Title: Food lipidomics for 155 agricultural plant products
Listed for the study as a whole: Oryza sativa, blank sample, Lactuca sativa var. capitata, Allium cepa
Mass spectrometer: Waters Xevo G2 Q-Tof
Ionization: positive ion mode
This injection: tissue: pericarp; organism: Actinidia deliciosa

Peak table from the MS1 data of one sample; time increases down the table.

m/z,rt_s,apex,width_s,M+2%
808.743,513,2.9e2,7,-
713.678,514,6.8e2,4,-
745.661,514,6.4e2,6,-
757.686,514,5.0e2,6,-
878.799,514,4.8e2,7,-
991.856,514,4.8e2,8,-
756.682,514,3.7e2,6,-
944.825,515,7.3e2,6,-
338.335,515,3.4e2,6,-
1379.229,517,5.4e2,4,-
1055.857,517,5.3e2,5,-
718.651,517,4.8e2,6,-
241.203,517,4.4e2,6,-
1378.223,517,3.9e2,7,-
688.499,517,3.8e2,9,-
943.841,517,9.5e2,9,-
957.805,517,5.2e2,3,-
1004.866,517,4.8e2,3,-
956.824,517,3.8e2,5,-
865.794,517,3.2e2,3,-
727.679,518,1.0e3,3,-
147.934,518,7.3e2,7,-
912.784,518,6.0e2,7,-
1016.882,518,3.7e2,9,-
719.665,518,3.7e2,8,-
1006.883,518,3.3e2,6,-
822.750,518,2.8e2,9,-
129.104,518,6.0e2,5,-
905.734,518,4.6e2,8,-
994.847,518,3.4e2,4,-
139.127,519,3.9e2,4,-
392.289,519,3.6e2,6,-
692.623,519,8.7e2,8,-
863.798,519,6.6e2,4,-
879.760,519,5.3e2,4,-
990.874,519,3.7e2,3,-
903.801,520,9.4e2,9,-
747.668,520,7.3e2,5,-
914.803,520,6.1e2,9,-
391.270,520,5.1e2,4,-
397.379,520,4.7e2,2,-
795.486,520,3.0e2,7,-
837.781,520,2.9e2,5,-
891.806,521,4.9e2,4,-
970.849,521,3.8e2,8,-
928.829,521,7.1e2,8,-
710.661,521,3.6e2,6,-
114.095,521,2.9e2,9,-
338.347,522,5.3e2,2,-
732.662,522,7.0e2,6,-
707.640,522,6.9e2,2,-
929.832,522,4.9e2,5,-
687.610,522,4.8e2,2,-
662.590,522,3.6e2,3,-
709.580,523,6.0e2,3,-
411.387,523,5.2e2,7,-
852.783,523,4.6e2,1,-
129.106,523,3.5e2,4,-
866.820,523,3.4e2,3,-
980.842,523,2.9e2,4,-
888.810,523,7.4e2,2,-
171.148,523,4.6e2,7,-
935.834,523,4.0e2,4,-
205.198,523,3.0e2,3,-
816.702,523,1.0e3,2,-
149.025,523,7.6e2,6,-
877.818,523,6.6e2,2,-
811.750,523,4.7e2,1,-
967.850,523,3.4e2,2,-
191.180,523,3.4e2,16,-
810.753,523,2.9e2,5,-
862.780,524,1.0e3,4,-
834.717,524,9.7e2,2,-
832.712,524,9.6e2,3,-
745.658,524,6.4e2,4,-
706.606,524,6.1e2,3,-
865.781,524,3.6e2,2,-
111.092,524,9.6e2,6,-
661.579,524,6.7e2,2,-
128.109,524,4.9e2,13,-
725.552,524,4.6e2,3,-
690.511,524,9.7e2,2,-
279.162,524,5.0e2,2,-
906.750,524,4.7e2,4,-
392.290,524,3.8e2,2,-
411.378,524,3.6e2,2,-
850.778,525,5.7e2,4,-
732.651,525,9.8e2,3,-
888.794,525,8.9e2,1,-
190.954,525,6.9e2,3,-
992.864,525,4.7e2,2,-
793.501,525,3.5e2,2,-
948.811,525,2.9e2,2,-
301.220,525,5.0e2,2,-
111.095,525,4.5e2,6,-
411.404,525,3.4e2,2,-
129.103,525,3.3e2,3,-
673.588,525,7.2e2,4,-
149.926,525,6.6e2,2,-
747.673,525,5.4e2,4,-
810.744,525,3.2e2,3,-
147.933,526,9.1e2,12,-
872.570,526,5.9e2,12,-
171.150,526,4.1e2,1,-
338.345,526,3.6e2,1,-
939.824,526,3.5e2,2,-
888.824,526,3.3e2,2,-
661.587,526,9.1e2,5,-
747.685,526,7.4e2,4,-
188.958,526,6.8e2,23,-
707.659,526,4.6e2,2,-
734.670,526,3.6e2,3,-
875.779,526,3.5e2,3,-
903.795,526,5.9e2,1,-
865.800,526,5.6e2,3,-
674.585,526,5.1e2,5,-
1278.347,526,4.8e2,2,-
852.807,526,4.4e2,2,-
862.779,526,6.6e2,2,-
914.809,526,3.5e2,4,-
838.766,526,3.3e2,4,-
338.337,526,3.2e2,1,-
720.670,527,7.5e2,2,-
876.775,527,4.9e2,4,-
692.620,527,9.9e2,1,-
149.932,527,7.7e2,20,-
170.130,527,9.8e2,10,-
951.847,527,7.7e2,2,-
810.724,527,5.1e2,3,-
402.350,527,3.3e2,2,-
732.667,528,8.7e2,2,-
874.788,528,2.8e2,12,-
151.120,528,6.2e2,7,-
1279.341,528,2.9e2,4,-
871.548,528,7.7e2,3,-
137.107,528,3.5e2,2,-
114.092,528,5.4e2,4,-
877.800,528,4.5e2,1,-
1277.320,528,3.6e2,3,-
129.100,529,5.7e2,2,-
967.858,529,6.5e2,2,-
770.736,529,4.1e2,2,-
802.729,529,3.9e2,4,-
966.854,529,3.8e2,3,-
953.809,529,3.4e2,2,-
129.107,529,3.2e2,3,-
190.958,529,6.6e2,19,-
687.604,529,6.0e2,6,-
171.148,529,4.9e2,5,-
838.799,529,4.9e2,3,-
952.853,529,4.4e2,5,-
891.812,529,1.0e3,7,-
255.210,529,7.6e2,5,-
888.794,529,6.4e2,8,-
928.833,529,5.5e2,2,-
731.648,529,5.3e2,3,-
894.811,529,3.1e2,2,-
171.153,530,4.9e2,6,-
183.153,530,4.4e2,4,-
125.108,530,4.3e2,12,-
695.565,530,4.0e2,4,-
760.697,530,3.9e2,5,-
661.601,530,3.6e2,1,-
855.749,530,3.2e2,2,-
864.792,530,2.9e2,2,-
769.738,530,7.7e2,4,-
952.823,530,6.4e2,3,-
727.659,530,6.4e2,2,-
953.845,530,5.5e2,3,-
338.343,530,3.7e2,3,-
760.683,530,3.5e2,10,-
311.274,530,2.9e2,6,-
927.816,530,7.6e2,4,-
853.785,530,4.1e2,5,-
864.769,530,3.2e2,4,-
890.808,531,6.6e2,8,-
190.962,531,6.2e2,5,-
919.837,532,7.1e2,8,-
872.557,532,5.5e2,7,-
1379.235,532,4.6e2,4,-
1380.218,532,3.8e2,8,-
1394.249,533,9.2e2,5,-
881.761,533,7.1e2,5,-
714.506,533,4.1e2,9,-
545.523,533,3.8e2,9,-
301.217,533,3.7e2,14,-
205.198,533,3.0e2,6,-
393.353,535,5.6e2,9,-
692.476,535,5.4e2,9,-
277.212,535,3.7e2,6,-
879.839,535,3.6e2,11,-
327.304,535,3.0e2,7,-
1350.204,536,8.2e2,6,-
790.742,536,6.5e2,8,-
1373.221,536,6.0e2,7,-
243.209,536,4.2e2,11,-
299.282,536,4.2e2,9,-
392.279,536,3.6e2,17,-
781.506,537,9.8e2,11,-
299.273,537,6.5e2,10,-
